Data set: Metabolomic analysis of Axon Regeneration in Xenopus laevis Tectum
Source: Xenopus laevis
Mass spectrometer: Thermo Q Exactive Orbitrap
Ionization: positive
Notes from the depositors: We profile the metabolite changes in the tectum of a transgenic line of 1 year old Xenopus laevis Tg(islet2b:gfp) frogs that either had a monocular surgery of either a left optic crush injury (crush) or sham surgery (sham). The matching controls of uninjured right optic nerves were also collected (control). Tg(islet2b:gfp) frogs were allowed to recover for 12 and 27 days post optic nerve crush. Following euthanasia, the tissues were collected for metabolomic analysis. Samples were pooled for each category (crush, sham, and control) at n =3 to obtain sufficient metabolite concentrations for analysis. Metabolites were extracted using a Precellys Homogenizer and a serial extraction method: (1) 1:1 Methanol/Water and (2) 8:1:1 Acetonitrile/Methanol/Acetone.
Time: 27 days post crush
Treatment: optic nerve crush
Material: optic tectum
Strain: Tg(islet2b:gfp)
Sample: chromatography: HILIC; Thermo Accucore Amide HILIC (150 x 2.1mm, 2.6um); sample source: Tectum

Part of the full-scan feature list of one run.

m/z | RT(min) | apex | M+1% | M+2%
279.093 | 0.27 | 1.2e6 | 21 | 2
332.330 | 0.27 | 9.7e5 | 25 | 2
146.117 | 0.27 | 9.4e5 | 8 | -
352.181 | 0.27 | 8.6e5 | 22 | 2
298.310 | 0.27 | 6.6e5 | 20 | -
273.166 | 0.27 | 6.6e5 | 13 | -
132.102 | 0.27 | 5.6e5 | 7 | 4
324.150 | 0.27 | 4.7e5 | 19 | -
104.107 | 0.33 | 5.3e6 | - | -
113.107 | 0.38 | 7.4e6 | 9 | -
105.043 | 0.38 | 2.1e6 | 4 | -
97.076 | 0.38 | 1.2e6 | 7 | -
102.128 | 0.38 | 9.7e5 | 6 | 9
87.100 | 0.38 | 7.2e5 | - | -
74.097 | 0.40 | 1.5e7 | 5 | -
113.107 | 0.40 | 1.0e7 | 6 | -
284.331 | 0.40 | 7.5e6 | 20 | 2
105.111 | 0.40 | 3.5e6 | 2 | -
111.092 | 0.40 | 2.4e6 | 6 | -
279.093 | 0.40 | 1.9e6 | 18 | -
146.117 | 0.40 | 1.9e6 | 7 | -
332.330 | 0.40 | 1.8e6 | 25 | 4
352.182 | 0.40 | 1.3e6 | 24 | -
298.310 | 0.40 | 1.3e6 | 17 | -
132.102 | 0.40 | 1.2e6 | 8 | -
273.167 | 0.40 | 1.2e6 | 12 | -
167.154 | 0.40 | 9.3e5 | 8 | 3
83.061 | 0.40 | 9.2e5 | 5 | -
304.299 | 0.40 | 8.5e5 | 20 | -
282.315 | 0.40 | 8.1e5 | 16 | 7
125.107 | 0.40 | 8.1e5 | 9 | -
324.150 | 0.40 | 8.0e5 | 18 | -
263.088 | 0.40 | 8.0e5 | 15 | 4
353.145 | 0.40 | 7.2e5 | 26 | -
203.175 | 0.40 | 7.2e5 | 11 | -
337.146 | 0.40 | 6.3e5 | 22 | -
217.104 | 0.40 | 6.2e5 | 9 | -
256.299 | 0.40 | 6.0e5 | 18 | -
118.123 | 0.40 | 6.0e5 | 6 | -
300.325 | 0.40 | 5.4e5 | 20 | -
360.362 | 0.40 | 5.3e5 | 27 | -
100.112 | 0.40 | 5.0e5 | 4 | -
103.095 | 0.40 | 4.8e5 | - | -
104.107 | 0.45 | 4.0e6 | - | -
104.107 | 0.48 | 7.9e6 | - | -
86.097 | 0.48 | 9.5e5 | - | -
167.154 | 0.48 | 8.2e5 | 13 | -
104.107 | 0.52 | 5.5e6 | - | -
74.097 | 0.52 | 1.8e6 | - | -
104.107 | 0.55 | 1.8e7 | 1 | 1
113.107 | 0.55 | 3.6e6 | - | -
88.112 | 0.55 | 1.3e6 | - | -
79.990 | 0.55 | 6.6e5 | 11 | 39
104.107 | 0.59 | 1.0e8 | 0 | -
74.097 | 0.59 | 2.5e7 | 5 | -
86.097 | 0.59 | 1.9e7 | 5 | -
284.330 | 0.59 | 1.7e7 | 18 | 2
102.092 | 0.59 | 1.3e7 | 5 | 1
105.042 | 0.59 | 7.7e6 | 5 | -
105.110 | 0.59 | 4.9e6 | 3 | -
332.330 | 0.59 | 4.6e6 | 26 | 2
279.092 | 0.59 | 4.6e6 | 22 | -
83.061 | 0.59 | 4.4e6 | 4 | -
111.092 | 0.59 | 4.1e6 | 8 | -
352.181 | 0.59 | 3.6e6 | 26 | -
146.117 | 0.59 | 3.0e6 | 7 | 2
298.310 | 0.59 | 2.8e6 | 19 | -
273.166 | 0.59 | 2.7e6 | 15 | -
337.145 | 0.59 | 2.2e6 | 21 | -
324.150 | 0.59 | 2.1e6 | 23 | -
132.102 | 0.59 | 2.0e6 | 6 | 3
304.299 | 0.59 | 1.9e6 | 23 | -
97.076 | 0.59 | 1.9e6 | 6 | -
282.315 | 0.59 | 1.7e6 | 18 | -
125.107 | 0.59 | 1.6e6 | - | -
203.175 | 0.59 | 1.6e6 | 11 | -
263.088 | 0.59 | 1.6e6 | 17 | -
167.154 | 0.59 | 1.5e6 | 7 | -
353.144 | 0.59 | 1.5e6 | 21 | -
360.361 | 0.59 | 1.5e6 | 22 | -
256.299 | 0.59 | 1.3e6 | 15 | -
217.104 | 0.59 | 1.2e6 | - | -
114.111 | 0.59 | 1.2e6 | - | -
300.325 | 0.59 | 1.2e6 | 21 | -
118.123 | 0.59 | 1.1e6 | - | -
313.198 | 0.59 | 9.6e5 | 14 | -
215.125 | 0.59 | 9.3e5 | - | -
305.156 | 0.59 | 8.0e5 | - | -
139.123 | 0.59 | 7.9e5 | - | -
144.982 | 0.59 | 7.8e5 | - | -
261.130 | 0.59 | 7.8e5 | - | -
391.192 | 0.59 | 7.6e5 | 19 | -
87.092 | 0.59 | 7.3e5 | - | -
641.364 | 0.59 | 7.0e5 | 24 | -
130.159 | 0.59 | 6.8e5 | - | -
141.138 | 0.59 | 6.8e5 | 8 | -
296.294 | 0.59 | 6.7e5 | 17 | -
389.176 | 0.59 | 6.6e5 | 33 | -
118.086 | 0.59 | 6.3e5 | - | -
116.107 | 0.59 | 6.2e5 | 10 | -
553.312 | 0.59 | 6.1e5 | 23 | -
100.112 | 0.59 | 5.9e5 | - | -
153.138 | 0.59 | 5.9e5 | - | -
141.102 | 0.59 | 5.7e5 | - | -
597.338 | 0.59 | 5.6e5 | 34 | -
168.113 | 0.59 | 5.4e5 | - | -
277.113 | 0.59 | 5.3e5 | 27 | -
576.409 | 0.59 | 5.2e5 | 37 | -
196.206 | 0.59 | 5.1e5 | 11 | -
95.061 | 0.59 | 5.0e5 | - | -
365.156 | 0.59 | 5.0e5 | - | -
620.435 | 0.59 | 4.8e5 | 33 | -
532.383 | 0.59 | 4.8e5 | 36 | -
331.208 | 0.59 | 4.7e5 | - | -
104.107 | 0.67 | 3.6e7 | 0 | -
113.107 | 0.67 | 1.4e7 | 7 | -
284.330 | 0.67 | 1.2e7 | 20 | 2
74.097 | 0.67 | 7.0e6 | 4 | -
279.093 | 0.67 | 3.4e6 | 19 | -
146.117 | 0.67 | 3.2e6 | 8 | -
332.330 | 0.67 | 3.1e6 | 26 | 3
111.092 | 0.67 | 2.8e6 | 6 | -
105.042 | 0.67 | 2.4e6 | 3 | -
88.112 | 0.67 | 2.3e6 | 6 | -
352.181 | 0.67 | 2.2e6 | 24 | -
298.310 | 0.67 | 2.1e6 | 19 | -
132.102 | 0.67 | 2.0e6 | 6 | -
273.166 | 0.67 | 1.9e6 | 13 | -
105.110 | 0.67 | 1.7e6 | 2 | -
167.154 | 0.67 | 1.6e6 | 10 | -
304.299 | 0.67 | 1.5e6 | 22 | -
125.107 | 0.67 | 1.4e6 | 8 | -
282.315 | 0.67 | 1.3e6 | 20 | -
324.150 | 0.67 | 1.3e6 | 23 | -
263.088 | 0.67 | 1.2e6 | 18 | -
337.145 | 0.67 | 1.2e6 | 22 | -
353.144 | 0.67 | 1.2e6 | 26 | -
217.104 | 0.67 | 1.1e6 | - | -
300.325 | 0.67 | 1.0e6 | 19 | -
118.123 | 0.67 | 9.9e5 | 6 | -
256.299 | 0.67 | 9.1e5 | 21 | -
360.361 | 0.67 | 8.9e5 | 27 | -
144.982 | 0.67 | 8.9e5 | - | -
203.175 | 0.67 | 8.6e5 | 12 | -
139.123 | 0.67 | 7.5e5 | 5 | -
83.061 | 0.67 | 6.7e5 | - | -
313.198 | 0.67 | 6.4e5 | 14 | -
305.156 | 0.67 | 6.2e5 | 18 | -
116.107 | 0.67 | 6.2e5 | - | -
130.159 | 0.67 | 6.1e5 | - | -
141.138 | 0.67 | 5.9e5 | - | -
261.130 | 0.67 | 5.8e5 | - | -
97.076 | 0.67 | 5.1e5 | - | -
277.113 | 0.67 | 4.9e5 | 15 | -
296.294 | 0.67 | 4.8e5 | - | -
141.102 | 0.67 | 4.7e5 | - | -
153.138 | 0.67 | 4.7e5 | 9 | -
113.107 | 0.69 | 7.0e6 | 14 | -
86.097 | 0.69 | 5.8e6 | 5 | -
102.092 | 0.69 | 4.2e6 | 5 | -
79.990 | 0.69 | 1.1e6 | - | -
113.107 | 0.73 | 8.3e5 | - | -
104.107 | 0.76 | 1.1e7 | - | -
74.097 | 0.76 | 2.7e6 | - | -
86.097 | 0.76 | 2.0e6 | 6 | -
83.061 | 0.76 | 5.9e5 | - | -
104.107 | 0.80 | 2.3e6 | - | -
104.107 | 0.85 | 1.6e7 | 0 | 1
113.107 | 0.85 | 2.4e6 | 17 | -
74.097 | 0.85 | 2.1e6 | 11 | -
205.079 | 0.85 | 1.7e6 | - | -
79.990 | 0.85 | 8.2e5 | - | -
104.107 | 0.87 | 4.2e7 | 0 | -
88.112 | 0.87 | 3.3e6 | 6 | -
284.330 | 0.87 | 3.3e6 | 20 | 1
105.042 | 0.87 | 3.1e6 | 3 | -
105.111 | 0.87 | 2.2e6 | 2 | -
146.117 | 0.87 | 1.2e6 | 8 | -
332.330 | 0.87 | 9.7e5 | 22 | -
111.092 | 0.87 | 9.0e5 | 5 | -
83.061 | 0.87 | 8.9e5 | 6 | -
298.310 | 0.87 | 8.6e5 | 21 | -
393.285 | 0.87 | 6.9e5 | 22 | -
279.093 | 0.87 | 6.6e5 | 21 | -
132.102 | 0.87 | 5.9e5 | 8 | -
460.268 | 0.87 | 5.8e5 | 28 | -
167.154 | 0.87 | 5.7e5 | 14 | -
206.082 | 0.87 | 5.2e5 | - | -
398.240 | 0.87 | 5.1e5 | 18 | -
473.263 | 0.87 | 5.0e5 | 30 | -
353.144 | 0.87 | 4.8e5 | 22 | -
479.358 | 0.87 | 4.7e5 | 31 | -
97.076 | 0.87 | 4.7e5 | - | -
198.097 | 0.88 | 6.8e5 | 5 | -
104.107 | 0.94 | 1.3e7 | 5 | -
113.107 | 0.95 | 2.1e6 | 8 | -
284.330 | 0.95 | 1.1e6 | 23 | -
104.107 | 0.99 | 7.3e6 | 9 | -
198.097 | 1.04 | 1.4e6 | 5 | -
146.117 | 1.04 | 7.6e5 | 8 | -
279.093 | 1.04 | 6.0e5 | 20 | -
298.310 | 1.04 | 5.2e5 | 20 | -
723.427 | 1.04 | 5.2e5 | 39 | -
353.144 | 1.04 | 5.1e5 | 25 | -
104.107 | 1.08 | 3.8e6 | - | -
205.079 | 1.13 | 3.2e6 | - | -
113.107 | 1.13 | 2.8e6 | - | -
86.097 | 1.16 | 1.2e6 | - | -
74.097 | 1.16 | 1.0e6 | - | -
102.092 | 1.16 | 8.6e5 | - | -
113.107 | 1.22 | 3.7e6 | - | -
105.042 | 1.22 | 2.5e6 | 4 | -
88.112 | 1.22 | 1.7e6 | 5 | -
105.111 | 1.22 | 1.2e6 | - | -
332.330 | 1.27 | 1.2e7 | 25 | 2
360.361 | 1.27 | 4.4e6 | 26 | 3
284.330 | 1.27 | 4.2e6 | 20 | 2
205.079 | 1.27 | 4.1e6 | 12 | 4
198.097 | 1.27 | 1.8e6 | 4 | -
133.076 | 1.27 | 1.6e6 | 9 | -
279.093 | 1.27 | 1.3e6 | 17 | -
304.299 | 1.27 | 1.2e6 | 24 | -
261.130 | 1.27 | 1.1e6 | 10 | -
146.117 | 1.27 | 1.1e6 | 9 | -
217.104 | 1.27 | 9.3e5 | 7 | -
111.092 | 1.27 | 8.8e5 | - | -
83.061 | 1.27 | 8.6e5 | - | -
353.144 | 1.27 | 8.5e5 | 24 | -
298.310 | 1.27 | 8.1e5 | 20 | -
167.154 | 1.27 | 7.9e5 | 11 | -
305.156 | 1.27 | 7.7e5 | 12 | -
263.088 | 1.27 | 7.6e5 | 16 | -
79.990 | 1.27 | 7.5e5 | - | -
430.242 | 1.27 | 5.8e5 | 25 | 57
723.427 | 1.27 | 5.6e5 | 37 | -
702.498 | 1.27 | 5.6e5 | 40 | -
346.309 | 1.27 | 5.4e5 | 19 | -
372.242 | 1.27 | 5.4e5 | 24 | -
132.102 | 1.27 | 5.3e5 | - | -
277.104 | 1.27 | 4.9e5 | 10 | -
767.453 | 1.27 | 4.8e5 | - | -
256.175 | 1.27 | 4.7e5 | 16 | -
337.145 | 1.27 | 4.7e5 | 18 | -
114.111 | 1.27 | 4.7e5 | - | -
104.107 | 1.32 | 3.9e6 | - | -
113.107 | 1.32 | 1.2e6 | - | -
113.107 | 1.48 | 5.3e5 | - | -
104.107 | 1.56 | 5.1e6 | 5 | -
332.330 | 1.56 | 2.5e6 | 24 | 3
113.107 | 1.56 | 1.9e6 | 7 | -
284.330 | 1.56 | 1.3e6 | 21 | 2
74.097 | 1.56 | 1.0e6 | - | -
360.361 | 1.56 | 8.5e5 | 25 | 4
388.253 | 1.56 | 6.8e5 | 16 | -
105.042 | 1.56 | 6.5e5 | - | -
86.097 | 1.56 | 6.2e5 | 6 | -
453.208 | 1.56 | 5.4e5 | 20 | 7
102.091 | 1.56 | 4.8e5 | - | -
86.097 | 1.67 | 9.7e5 | 14 | -
113.107 | 1.69 | 2.1e6 | - | -
104.107 | 1.70 | 1.3e7 | 5 | -
74.097 | 1.70 | 2.1e6 | 4 | -
102.092 | 1.70 | 1.5e6 | 4 | -
88.113 | 1.70 | 9.8e5 | 5 | -
105.043 | 1.70 | 8.6e5 | 3 | -
83.061 | 1.70 | 5.1e5 | - | -
104.107 | 1.72 | 1.1e7 | 7 | -
113.108 | 1.72 | 8.4e6 | 8 | -
332.330 | 1.72 | 8.2e6 | 24 | 2
284.331 | 1.72 | 6.0e6 | 20 | 2
476.305 | 1.72 | 3.4e6 | 20 | 3
520.332 | 1.72 | 3.0e6 | - | -
360.362 | 1.72 | 2.6e6 | 26 | 3
432.279 | 1.72 | 2.6e6 | 20 | 3
497.235 | 1.72 | 2.5e6 | 21 | 5
541.261 | 1.72 | 2.0e6 | 21 | 6
453.209 | 1.72 | 2.0e6 | 20 | 6
146.117 | 1.72 | 1.9e6 | 7 | -
388.253 | 1.72 | 1.8e6 | 16 | -
205.079 | 1.72 | 1.5e6 | 11 | -
481.261 | 1.72 | 1.4e6 | 19 | 3
279.093 | 1.72 | 1.3e6 | 18 | -
409.183 | 1.72 | 1.3e6 | 15 | 7
316.211 | 1.72 | 1.3e6 | 16 | -
437.235 | 1.72 | 1.2e6 | 19 | -
111.092 | 1.72 | 1.2e6 | 5 | -
144.982 | 1.72 | 1.1e6 | - | -
344.227 | 1.72 | 1.1e6 | 15 | -
304.299 | 1.72 | 1.1e6 | 24 | -
167.154 | 1.72 | 1.0e6 | 12 | -
525.287 | 1.72 | 1.0e6 | 23 | -
305.156 | 1.72 | 1.0e6 | 13 | -
393.209 | 1.72 | 1.0e6 | 15 | -
261.130 | 1.72 | 1.0e6 | 10 | -
132.102 | 1.72 | 1.0e6 | 7 | -
217.104 | 1.72 | 1.0e6 | 8 | -
298.310 | 1.72 | 9.9e5 | 20 | -
263.088 | 1.72 | 9.3e5 | 17 | -
130.159 | 1.72 | 9.2e5 | 7 | -
365.157 | 1.72 | 8.9e5 | 13 | 7
273.167 | 1.72 | 8.4e5 | 11 | -
349.183 | 1.72 | 8.1e5 | 12 | -
300.201 | 1.72 | 8.0e5 | 11 | -
198.097 | 1.72 | 7.6e5 | - | -
353.145 | 1.72 | 7.2e5 | 24 | -
604.353 | 1.72 | 6.9e5 | 28 | 5
321.130 | 1.72 | 6.7e5 | 12 | -
560.327 | 1.72 | 6.0e5 | 22 | -
133.076 | 1.72 | 5.9e5 | - | -
125.107 | 1.72 | 5.8e5 | 7 | -
282.315 | 1.72 | 5.7e5 | 20 | 8
372.243 | 1.72 | 5.7e5 | 26 | -
585.287 | 1.72 | 5.7e5 | 26 | -
358.227 | 1.72 | 5.6e5 | 25 | 15
168.113 | 1.72 | 5.6e5 | 8 | -
118.086 | 1.72 | 5.5e5 | - | -
565.282 | 1.72 | 5.4e5 | 20 | -
228.232 | 1.72 | 5.3e5 | 16 | -
256.299 | 1.72 | 5.3e5 | 20 | -
300.326 | 1.72 | 5.0e5 | 19 | -
346.310 | 1.72 | 4.9e5 | 23 | -
256.175 | 1.72 | 4.9e5 | 11 | -
625.282 | 1.72 | 4.8e5 | 25 | -
146.980 | 1.72 | 4.8e5 | - | -
337.146 | 1.72 | 4.8e5 | 18 | -
113.107 | 1.83 | 4.3e6 | - | -
74.097 | 1.83 | 2.1e6 | 7 | -
105.111 | 1.83 | 1.1e6 | - | -
83.061 | 1.83 | 6.4e5 | - | -
74.097 | 1.84 | 3.4e6 | 5 | -
88.112 | 1.91 | 1.1e6 | - | -
83.061 | 1.91 | 1.0e6 | - | -
79.990 | 1.91 | 7.9e5 | - | -
104.107 | 1.93 | 1.4e7 | - | -
113.107 | 1.93 | 8.7e6 | 8 | -
332.330 | 1.93 | 6.6e6 | 26 | 3
520.331 | 1.93 | 5.5e6 | 24 | 4
564.357 | 1.93 | 5.4e6 | 26 | 5
476.305 | 1.93 | 4.4e6 | 22 | -
316.211 | 1.93 | 4.1e6 | 15 | -
585.287 | 1.93 | 3.2e6 | - | -
541.261 | 1.93 | 3.2e6 | 24 | 6
432.279 | 1.93 | 2.9e6 | 20 | 2
497.234 | 1.93 | 2.6e6 | 21 | 5
360.361 | 1.93 | 2.4e6 | 27 | 4
453.208 | 1.93 | 2.0e6 | 18 | 6
525.287 | 1.93 | 1.8e6 | 25 | 4
569.313 | 1.93 | 1.8e6 | - | -
388.253 | 1.93 | 1.8e6 | 16 | -
481.260 | 1.93 | 1.7e6 | 21 | 3
279.092 | 1.93 | 1.7e6 | 18 | -
146.117 | 1.93 | 1.5e6 | - | -
205.079 | 1.93 | 1.5e6 | 12 | 5
437.234 | 1.93 | 1.3e6 | 18 | -
648.378 | 1.93 | 1.2e6 | 31 | -
409.182 | 1.93 | 1.1e6 | 19 | 8
304.299 | 1.93 | 1.0e6 | 22 | -
353.144 | 1.93 | 1.0e6 | 28 | -
692.404 | 1.93 | 9.9e5 | - | -
298.310 | 1.93 | 9.7e5 | 23 | -
344.227 | 1.93 | 9.6e5 | 18 | -
263.088 | 1.93 | 9.5e5 | - | -
604.352 | 1.93 | 9.4e5 | 32 | -
305.156 | 1.93 | 8.9e5 | - | -
393.208 | 1.93 | 8.8e5 | - | -
348.209 | 1.93 | 8.7e5 | - | -
144.982 | 1.93 | 8.4e5 | - | -
217.104 | 1.93 | 8.4e5 | 8 | -
273.166 | 1.93 | 8.2e5 | 15 | -
337.145 | 1.93 | 8.0e5 | 26 | -
132.102 | 1.93 | 8.0e5 | - | -
669.307 | 1.93 | 7.8e5 | 35 | -
261.130 | 1.93 | 7.8e5 | 8 | -
365.156 | 1.93 | 7.6e5 | 22 | -
272.185 | 1.93 | 7.5e5 | 15 | -
130.159 | 1.93 | 7.2e5 | - | -
609.308 | 1.93 | 6.8e5 | 24 | -
560.326 | 1.93 | 6.8e5 | 23 | -
625.281 | 1.93 | 6.7e5 | 34 | -
300.201 | 1.93 | 6.6e5 | 14 | -
125.107 | 1.93 | 6.6e5 | 10 | -
349.182 | 1.93 | 6.4e5 | 18 | -
653.333 | 1.93 | 6.3e5 | 34 | -
168.113 | 1.93 | 6.1e5 | - | -
321.130 | 1.93 | 5.2e5 | 15 | -
565.281 | 1.93 | 5.2e5 | 24 | -
198.097 | 1.93 | 5.1e5 | - | -
118.086 | 1.93 | 5.0e5 | - | -
372.242 | 1.93 | 4.8e5 | 25 | -
104.107 | 1.97 | 1.2e7 | - | -
167.154 | 1.98 | 2.1e6 | 10 | -
136.061 | 1.98 | 8.7e5 | - | -
272.257 | 1.98 | 7.0e5 | 17 | -
104.107 | 2.02 | 6.7e7 | 0 | -
113.107 | 2.02 | 9.5e6 | - | -
102.092 | 2.02 | 7.2e6 | 5 | -
105.042 | 2.02 | 6.6e6 | 4 | -
284.330 | 2.02 | 6.1e6 | 20 | 2
88.112 | 2.02 | 4.6e6 | 6 | -
608.383 | 2.02 | 3.8e6 | 29 | 6
